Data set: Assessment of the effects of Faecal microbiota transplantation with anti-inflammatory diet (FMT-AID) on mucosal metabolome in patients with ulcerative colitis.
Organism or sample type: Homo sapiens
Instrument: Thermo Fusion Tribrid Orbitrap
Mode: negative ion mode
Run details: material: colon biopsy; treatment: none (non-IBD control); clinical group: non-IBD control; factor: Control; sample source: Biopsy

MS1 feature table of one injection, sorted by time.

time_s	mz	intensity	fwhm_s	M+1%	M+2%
239	235.0824	5.8e4	11	-	-
239	345.0802	4.9e4	14	-	-
239	173.5384	4.3e4	9	-	-
239	532.1900	3.4e4	9	-	-
239	199.0224	3.3e4	9	-	-
239	87.0450	3.3e4	11	-	-
239	317.0451	2.0e4	9	-	-
239	214.9874	1.5e4	7	-	-
239	314.1723	1.1e4	23	-	-
240	346.0560	3.0e4	18	-	-
240	267.0669	2.8e4	12	-	-
240	160.0073	2.3e4	21	-	-
240	296.0995	2.0e4	12	-	-
240	454.1932	1.9e4	16	-	-
240	202.0722	1.7e4	30	-	-
240	400.1840	1.0e4	34	-	-
240	136.0403	1.0e4	149	-	-
240	268.1305	1.0e4	18	-	-
240	480.0300	9.9e3	11	-	-
240	363.1347	9.9e3	20	-	-
242	444.1374	2.8e4	9	-	-
242	490.1429	2.2e4	7	-	-
242	416.1790	1.3e4	25	-	-
242	306.0581	9.7e3	12	-	-
242	204.9566	9.0e3	53	-	-
244	346.1621	6.7e4	12	17	-
244	251.1039	5.4e4	14	-	-
244	408.1527	3.6e4	12	-	-
244	211.0725	1.7e4	11	-	-
244	245.1144	1.2e4	12	-	-
244	441.1993	1.1e4	14	-	-
244	308.1254	1.1e4	12	-	-
244	339.1676	9.1e3	11	-	-
246	215.1402	8.0e4	14	-	-
246	411.1887	7.8e4	14	22	-
246	373.1003	3.0e4	9	-	-
246	465.1742	2.9e4	11	-	-
246	334.1081	2.5e4	12	-	-
246	358.1258	1.4e4	11	-	-
246	467.1002	1.2e4	7	-	-
247	251.0787	9.0e4	9	-	-
247	332.1465	7.6e4	23	15	-
247	497.1140	6.7e4	11	-	-
247	180.0527	4.1e4	9	-	-
247	465.1033	3.5e4	7	-	-
247	266.0897	3.5e4	11	-	-
247	492.1222	2.8e4	7	-	-
247	207.0776	2.7e4	9	-	-
247	386.1208	2.0e4	9	-	-
247	364.1186	1.8e4	12	-	-
247	282.1461	1.8e4	9	-	-
247	424.1365	1.7e4	7	-	-
247	391.1296	1.7e4	14	-	-
247	486.2320	1.5e4	9	-	-
247	190.0509	1.4e4	11	-	-
247	281.1145	1.1e4	14	-	-
247	713.3481	1.1e4	14	-	-
247	376.0864	9.9e3	82	-	-
247	137.0355	9.3e3	18	-	-
247	227.8944	8.7e3	12	-	-
247	549.0878	8.7e3	16	-	-
249	303.0836	8.3e4	11	-	-
249	475.1320	5.2e4	11	-	-
249	257.0781	5.1e4	11	-	-
249	320.0735	4.7e4	11	-	-
249	310.9312	4.4e4	18	-	-
249	294.1098	4.2e4	18	-	-
249	127.0148	4.1e4	425	-	-
249	315.0836	4.1e4	11	-	-
249	295.0938	4.0e4	9	-	-
249	315.1675	3.2e4	21	-	-
249	293.0548	3.1e4	11	-	-
249	332.0738	2.5e4	11	-	-
249	89.0336	2.2e4	14	-	-
249	425.5770	2.1e4	12	-	-
249	326.1247	2.1e4	14	-	-
249	386.2048	1.3e4	46	-	-
249	289.8855	1.2e4	91	-	-
249	412.2567	1.1e4	14	-	-
249	291.8839	1.0e4	16	-	-
249	242.1763	9.8e3	43	-	-
249	515.2107	9.8e3	7	-	-
251	221.9469	7.8e4	21	-	-
251	91.0131	4.4e4	12	-	-
251	255.0447	3.1e4	9	-	-
251	351.1312	2.9e4	18	-	-
251	591.1796	2.6e4	9	-	-
251	308.1618	1.4e4	16	-	-
251	246.9680	1.4e4	64	-	-
251	633.0874	1.2e4	20	-	-
251	162.9337	1.1e4	116	-	-
251	248.9001	1.1e4	16	-	-
253	331.1625	9.9e4	18	13	-
253	387.1887	5.0e4	23	21	-
253	335.8911	4.7e4	94	-	-
253	309.1094	4.5e4	9	-	-
253	328.1152	4.2e4	9	-	-
253	616.0915	2.9e4	16	-	-
253	196.9856	2.7e4	89	-	-
253	102.0195	1.7e4	401	-	-
253	446.1894	1.7e4	21	-	-
253	355.2353	1.7e4	18	-	-
253	378.9186	1.5e4	16	-	-
253	328.0454	1.3e4	18	-	-
253	372.9015	1.1e4	16	-	-
253	91.0064	1.0e4	14	-	-
253	174.0019	8.8e3	12	-	-
255	403.1473	6.9e4	9	-	-
255	430.1946	4.5e4	11	-	-
255	230.9560	4.0e4	87	-	-
255	292.1305	3.8e4	11	-	-
255	181.0367	3.5e4	9	-	-
255	123.0086	3.2e4	405	-	-
255	361.1731	2.4e4	25	-	-
255	277.1195	2.1e4	9	-	-
255	488.2000	2.0e4	18	-	-
255	256.9553	1.8e4	64	-	-
255	324.1204	1.8e4	18	-	-
255	703.2912	1.5e4	12	-	-
255	402.1634	1.4e4	9	-	-
255	306.1196	1.4e4	20	-	-
255	158.0458	1.3e4	317	-	-
255	419.1786	1.2e4	14	-	-
255	375.1525	1.2e4	11	-	-
255	280.9384	1.2e4	48	-	-
255	389.2044	9.3e3	13	-	-
256	265.1196	8.6e4	11	-	-
256	455.2262	5.4e4	16	22	-
256	90.9940	3.5e4	28	-	-
256	340.1516	3.4e4	14	-	-
256	399.2000	2.7e4	14	-	-
256	433.1231	2.2e4	9	-	-
256	89.0149	1.8e4	50	-	-
256	486.1846	1.7e4	18	-	-
256	438.1633	8.9e3	11	-	-
258	373.1731	7.9e4	20	20	-
258	486.2208	5.3e4	14	20	-
258	337.0445	2.6e4	43	-	-
258	483.2210	1.4e4	11	-	-
258	358.9768	1.2e4	14	-	-
258	90.9958	1.1e4	45	-	-
260	272.1254	1.3e5	9	-	-
260	279.0988	1.2e5	9	-	-
260	261.0552	1.2e5	9	-	-
260	351.0560	5.9e4	11	-	-
260	417.1630	4.2e4	9	-	-
260	238.9129	3.4e4	96	-	-
260	643.1172	3.3e4	7	-	-
260	312.0025	3.2e4	16	-	-
260	335.1210	2.5e4	9	-	-
260	360.0715	2.5e4	20	-	-
260	344.1829	2.4e4	9	-	-
260	329.1833	2.3e4	20	-	-
260	446.1418	2.2e4	7	-	-
260	591.2204	2.1e4	7	-	-
260	327.1134	2.1e4	7	-	-
260	265.0043	2.1e4	11	-	-
260	299.0539	1.6e4	46	-	-
260	187.0612	1.5e4	9	-	-
260	499.2161	1.3e4	9	-	-
260	471.2211	1.2e4	9	-	-
260	306.9990	1.1e4	7	-	-
260	388.1842	1.1e4	25	-	-
262	201.1245	1.2e5	11	-	-
262	302.1359	9.7e4	11	14	-
262	402.1996	9.1e4	16	18	-
262	362.0172	8.6e4	13	16	-
262	712.2206	7.9e4	9	-	-
262	300.0467	7.7e4	13	-	-
262	274.1410	7.3e4	11	-	-
262	263.9971	7.3e4	9	-	-
262	431.0760	5.8e4	9	-	-
262	197.0585	4.3e4	59	-	-
262	445.1200	3.8e4	9	-	-
262	360.1414	3.7e4	20	-	-
262	310.0022	3.2e4	12	-	-
262	348.1237	3.2e4	11	-	-
262	564.1936	3.1e4	9	-	-
262	147.0450	3.0e4	9	-	-
262	351.0053	2.9e4	11	-	-
262	138.9874	2.6e4	16	-	-
262	547.1414	2.5e4	7	-	-
262	448.2051	2.4e4	9	-	-
262	430.0046	2.3e4	12	-	-
262	246.9943	2.3e4	11	-	-
262	413.1035	2.2e4	9	-	-
262	433.0713	2.1e4	9	-	-
262	205.0354	2.1e4	36	-	-
262	267.0963	2.1e4	7	-	-
262	166.9985	2.1e4	18	-	-
262	368.1465	1.9e4	14	-	-
262	368.0342	1.8e4	11	-	-
262	481.0907	1.7e4	9	-	-
262	472.0779	1.7e4	9	-	-
262	354.1058	1.7e4	18	-	-
262	352.1149	1.6e4	14	-	-
262	480.0298	1.6e4	9	-	-
262	180.0666	1.3e4	20	-	-
262	260.0598	1.3e4	7	-	-
262	346.0642	1.2e4	9	-	-
